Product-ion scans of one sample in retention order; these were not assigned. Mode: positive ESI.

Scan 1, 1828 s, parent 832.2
(731.6,100)|(637.7,69)|(763.9,51)|(772.2,41)|(281.0,41)|(772.8,40)|(831.8,40)|(519.8,39)|(812.5,36)|(802.0,32)|(803.9,26)|(755.5,25)|(751.0,25)|(657.9,24)|(750.3,23)|(709.6,18)|(787.6,18)|(713.6,18)|(788.5,18)|(774.4,17)|(715.9,17)|(492.5,15)|(795.9,15)|(786.1,15)|(702.7,13)|(589.8,12)|(784.2,11)|(355.4,11)|(456.5,10)|(781.9,9)|(575.8,9)|(736.3,8)|(574.8,8)|(814.8,8)|(411.3,8)|(793.1,8)

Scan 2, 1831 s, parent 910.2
(626.8,100)|(768.0,91)|(627.4,46)|(768.9,11)|(836.5,7)|(890.6,5)|(837.3,3)

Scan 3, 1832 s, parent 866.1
(723.9,100)|(846.8,80)|(582.6,70)|(583.3,46)|(724.9,10)

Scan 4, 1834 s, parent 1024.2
(790.2,100)|(881.9,85)|(896.2,75)|(995.1,60)|(961.1,53)|(755.0,42)|(626.7,41)|(962.3,39)|(956.1,37)|(966.0,32)|(909.8,30)|(1005.0,29)|(782.7,28)|(874.5,27)|(868.2,27)|(1024.0,21)|(857.3,21)|(930.9,21)|(980.1,18)|(986.7,16)|(943.7,15)|(648.8,14)|(1006.0,13)|(924.1,11)|(1001.3,11)|(873.6,10)|(921.7,10)|(977.4,9)|(886.5,8)|(910.5,8)|(835.4,8)|(317.2,8)|(885.1,8)|(758.5,7)|(644.7,7)|(934.8,7)

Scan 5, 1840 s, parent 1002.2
(959.8,100)|(971.9,89)|(973.3,78)|(860.7,59)|(982.4,54)|(627.2,53)|(874.0,50)|(902.1,50)|(986.8,46)|(865.0,40)|(816.4,37)|(767.9,36)|(626.6,36)|(928.5,34)|(963.2,34)|(881.8,33)|(993.5,32)|(984.1,30)|(954.6,29)|(980.4,29)|(979.2,29)|(902.8,29)|(689.8,28)|(938.9,27)|(972.5,26)|(876.3,24)|(669.9,23)|(859.5,22)|(670.6,19)|(634.1,18)|(310.1,18)|(807.8,16)|(905.2,15)|(967.5,15)|(705.7,14)|(861.8,14)

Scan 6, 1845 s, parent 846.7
(652.1,100)|(746.3,65)|(652.8,42)|(826.6,36)|(817.7,29)|(829.1,21)|(562.4,21)|(563.8,20)|(841.7,20)|(827.3,19)|(668.8,19)|(807.0,16)|(735.6,16)|(805.0,15)|(778.8,15)|(689.7,12)|(824.7,12)|(730.3,11)|(704.3,10)|(717.1,9)|(802.6,8)|(808.0,7)|(718.6,7)|(805.9,6)|(782.1,6)|(847.0,6)|(776.2,6)|(619.5,6)|(626.9,5)|(774.0,5)|(478.5,4)|(383.0,4)|(606.8,4)|(543.9,4)|(793.9,4)|(534.9,4)

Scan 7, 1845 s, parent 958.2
(884.7,100)|(846.6,95)|(939.9,77)|(832.0,57)|(583.3,37)|(723.7,32)|(854.0,28)|(913.7,24)|(394.5,24)|(919.4,23)|(784.7,22)|(873.8,22)|(858.6,20)|(701.4,19)|(789.9,18)|(816.9,16)|(935.1,15)|(489.8,15)|(869.7,12)|(857.9,12)|(856.0,12)|(826.3,12)|(929.9,10)|(876.9,10)|(532.9,10)|(708.0,9)|(839.9,8)|(910.2,8)|(671.9,8)|(655.7,8)|(803.5,8)|(828.0,8)|(715.6,7)|(712.0,7)|(474.7,7)|(596.3,6)

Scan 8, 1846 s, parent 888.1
(746.0,100)|(604.6,60)|(605.3,56)|(746.8,8)

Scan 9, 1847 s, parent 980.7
(746.2,100)|(604.8,70)|(963.7,61)|(961.9,58)|(839.4,57)|(781.2,54)|(794.6,47)|(951.9,43)|(851.9,39)|(786.8,36)|(862.4,33)|(864.8,29)|(937.0,27)|(838.3,27)|(912.0,26)|(836.4,24)|(852.8,24)|(906.4,24)|(689.9,22)|(940.0,21)|(776.4,20)|(835.8,20)|(920.4,20)|(627.6,20)|(929.6,15)|(980.4,15)|(729.5,14)|(698.9,14)|(951.3,13)|(796.9,12)|(327.1,11)|(811.9,10)|(948.2,9)|(281.2,9)|(784.7,9)|(957.9,8)

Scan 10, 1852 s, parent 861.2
(666.8,100)|(760.8,60)|(792.6,36)|(841.4,27)|(846.8,24)|(842.2,18)|(734.8,17)|(825.1,17)|(795.0,16)|(802.0,15)|(821.6,13)|(729.0,13)|(840.7,11)|(557.8,10)|(789.6,10)|(791.1,10)|(788.5,9)|(832.5,9)|(367.5,8)|(353.8,8)|(742.9,8)|(837.4,7)|(350.3,6)|(807.6,6)|(732.2,5)|(718.2,5)|(735.5,5)|(777.9,5)|(793.5,5)|(843.0,5)|(744.9,5)|(659.4,5)|(605.8,4)|(609.5,4)|(569.8,4)|(774.8,4)

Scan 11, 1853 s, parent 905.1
(832.1,100)|(885.1,21)|(846.8,16)|(865.7,16)|(754.9,12)|(778.6,7)|(885.9,6)|(836.8,6)|(529.6,4)|(876.2,4)|(719.9,3)|(852.7,3)

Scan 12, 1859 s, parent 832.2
(812.0,100)|(717.1,83)|(771.8,75)|(803.4,63)|(637.5,61)|(812.7,57)|(808.4,56)|(810.0,52)|(355.0,45)|(782.2,38)|(787.4,34)|(814.8,32)|(732.0,29)|(463.7,27)|(763.7,27)|(660.9,26)|(764.3,26)|(804.3,25)|(478.3,25)|(666.5,24)|(832.0,24)|(683.0,22)|(412.4,21)|(773.7,21)|(759.4,19)|(585.1,19)|(713.9,19)|(546.7,18)|(646.8,17)|(658.6,16)|(813.8,16)|(714.9,16)|(365.2,14)|(341.1,13)|(612.8,13)|(544.1,13)

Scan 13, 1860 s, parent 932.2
(648.9,100)|(789.8,46)|(790.5,43)|(649.7,9)

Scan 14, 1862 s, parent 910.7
(626.9,100)|(768.2,82)|(769.0,23)|(627.9,14)|(837.1,4)|(891.4,4)|(784.6,3)

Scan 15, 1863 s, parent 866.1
(582.8,100)|(723.9,88)|(846.8,58)|(583.8,7)|(846.2,7)|(724.9,5)

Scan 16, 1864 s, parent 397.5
(271.0,100)|(328.9,62)|(280.9,52)|(379.5,51)|(285.3,47)|(269.1,46)|(219.0,42)|(278.8,40)|(351.3,36)|(361.3,34)|(397.2,31)|(336.9,25)|(339.5,24)|(197.2,13)|(335.3,12)|(121.0,12)|(208.7,11)|(138.0,10)|(240.5,10)|(281.9,10)|(325.1,9)|(153.5,8)|(149.0,8)|(259.1,7)|(228.1,6)|(220.8,5)

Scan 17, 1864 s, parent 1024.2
(994.9,100)|(790.9,72)|(789.9,60)|(648.6,50)|(994.2,43)|(896.4,34)|(741.3,32)|(956.5,31)|(910.5,30)|(924.0,28)|(971.9,26)|(981.9,25)|(908.1,25)|(649.2,24)|(931.9,23)|(792.8,19)|(791.6,16)|(1009.6,16)|(811.1,16)|(897.1,15)|(558.8,15)|(897.9,14)|(622.8,14)|(895.1,12)|(778.5,11)|(925.0,11)|(984.3,11)|(878.7,10)|(1005.7,10)|(525.7,9)|(664.6,9)|(976.2,8)|(988.5,8)|(951.3,8)|(1024.0,8)|(1006.5,8)

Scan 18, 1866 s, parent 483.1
(415.2,100)|(357.3,22)|(425.2,19)

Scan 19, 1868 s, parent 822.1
(679.8,100)|(538.5,77)|(539.2,37)|(802.4,20)|(680.7,19)|(822.0,6)|(807.4,5)|(693.5,4)

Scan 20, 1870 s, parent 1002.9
(768.4,100)|(874.5,63)|(626.6,55)|(860.4,40)|(888.6,39)|(767.7,31)|(964.3,31)|(902.4,29)|(928.6,26)|(794.1,26)|(973.9,26)|(816.8,25)|(719.9,23)|(724.3,23)|(937.7,22)|(903.5,17)|(809.1,16)|(927.9,15)|(892.4,15)|(783.0,14)|(870.2,14)|(890.6,14)|(983.3,14)|(914.7,13)|(867.2,12)|(826.9,12)|(855.6,11)|(959.7,11)|(949.1,10)|(891.6,10)|(934.6,10)|(886.1,10)|(944.2,9)|(812.6,9)|(944.9,9)|(913.6,8)

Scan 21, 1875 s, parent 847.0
(746.7,100)|(778.9,84)|(827.1,69)|(721.0,65)|(808.3,52)|(730.9,42)|(766.9,40)|(817.7,34)|(731.9,27)|(804.3,25)|(729.1,25)|(613.2,21)|(660.8,18)|(781.1,18)|(464.4,17)|(545.0,16)|(652.4,15)|(802.0,15)|(677.8,11)|(732.9,11)|(295.3,10)|(673.0,10)|(717.5,9)|(810.8,9)|(651.4,8)|(761.4,8)|(719.0,7)|(689.3,7)|(542.8,6)|(801.3,6)|(827.9,6)|(562.4,6)|(455.6,6)|(313.1,6)|(603.0,5)|(824.1,5)

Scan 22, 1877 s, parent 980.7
(786.6,100)|(907.0,77)|(838.4,56)|(866.1,43)|(746.5,33)|(886.5,33)|(960.2,31)|(833.3,25)|(922.2,25)|(784.6,22)|(796.6,22)|(851.6,21)|(880.0,20)|(604.7,20)|(921.2,19)|(741.1,19)|(632.6,18)|(869.2,17)|(766.2,16)|(961.3,15)|(836.0,15)|(855.5,15)|(859.7,14)|(969.2,14)|(681.7,13)|(791.4,13)|(745.8,13)|(917.9,12)|(794.6,12)|(621.7,12)|(803.9,11)|(800.6,11)|(433.5,10)|(668.1,10)|(936.9,10)|(716.9,9)

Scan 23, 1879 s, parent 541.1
(473.0,100)|(415.2,59)|(425.3,58)|(483.3,21)|(357.3,4)|(482.5,4)

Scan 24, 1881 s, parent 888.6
(605.0,100)|(746.5,57)|(745.9,22)|(605.8,19)|(747.5,6)

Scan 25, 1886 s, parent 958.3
(919.3,100)|(784.7,98)|(846.8,90)|(764.6,86)|(583.0,84)|(897.3,63)|(884.1,58)|(935.8,53)|(939.4,51)|(832.0,49)|(782.6,46)|(884.8,40)|(886.9,39)|(914.6,37)|(948.2,37)|(556.8,36)|(900.1,36)|(844.3,35)|(855.8,31)|(885.9,29)|(723.9,27)|(845.7,26)|(890.0,25)|(958.1,24)|(919.9,23)|(941.1,22)|(882.2,22)|(940.2,18)|(645.6,17)|(923.5,16)|(858.8,16)|(832.8,15)|(715.7,15)|(759.7,14)|(583.7,14)|(772.0,14)

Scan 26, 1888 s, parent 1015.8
(865.3,100)|(866.1,53)|(714.9,19)|(981.6,17)|(992.5,12)|(941.4,12)|(715.6,10)|(934.9,9)|(823.3,8)|(963.8,6)|(843.2,5)|(958.3,4)|(679.7,4)|(724.9,4)|(975.9,4)|(732.1,4)

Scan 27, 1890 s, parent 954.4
(670.6,100)|(812.0,92)|(671.3,75)|(812.8,25)|(934.6,7)|(935.3,5)|(862.0,4)|(880.9,3)|(866.3,3)

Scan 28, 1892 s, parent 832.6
(764.7,100)|(637.5,68)|(716.8,65)|(813.7,53)|(750.1,53)|(763.7,49)|(814.8,42)|(812.5,40)|(706.3,40)|(821.7,38)|(578.7,34)|(632.6,33)|(819.7,32)|(783.4,31)|(576.7,30)|(809.5,29)|(552.9,29)|(706.9,25)|(672.7,24)|(772.7,17)|(569.3,16)|(696.8,16)|(548.5,15)|(648.3,14)|(803.2,14)|(647.1,14)|(596.6,13)|(691.3,12)|(751.7,11)|(731.6,11)|(714.9,9)|(673.7,9)|(620.6,8)|(775.3,8)|(598.9,8)|(355.4,7)

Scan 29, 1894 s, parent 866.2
(582.8,100)|(724.0,87)|(846.6,52)|(847.3,24)|(724.7,16)|(583.8,5)|(866.0,3)

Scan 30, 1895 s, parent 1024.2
(789.9,100)|(649.2,96)|(790.8,81)|(956.5,59)|(896.1,46)|(961.0,44)|(982.1,40)|(782.8,39)|(768.4,36)|(897.7,34)|(913.8,31)|(924.7,31)|(909.8,29)|(1006.0,28)|(937.3,26)|(949.6,25)|(910.7,25)|(908.0,25)|(813.9,25)|(966.4,23)|(978.3,23)|(955.7,23)|(994.8,22)|(918.3,22)|(876.1,22)|(993.7,21)|(762.4,20)|(991.8,20)|(945.9,20)|(866.1,19)|(792.8,18)|(896.9,18)|(932.2,17)|(938.7,16)|(975.3,15)|(740.2,15)

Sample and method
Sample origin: Actaea racemosa
Instrument: LTQ XL
Material: seed extract
Project: Analysis of botanicals and botanical supplements by LC-MS/MS-based molecular networking: approaches for annotating plant metabolites and authentication
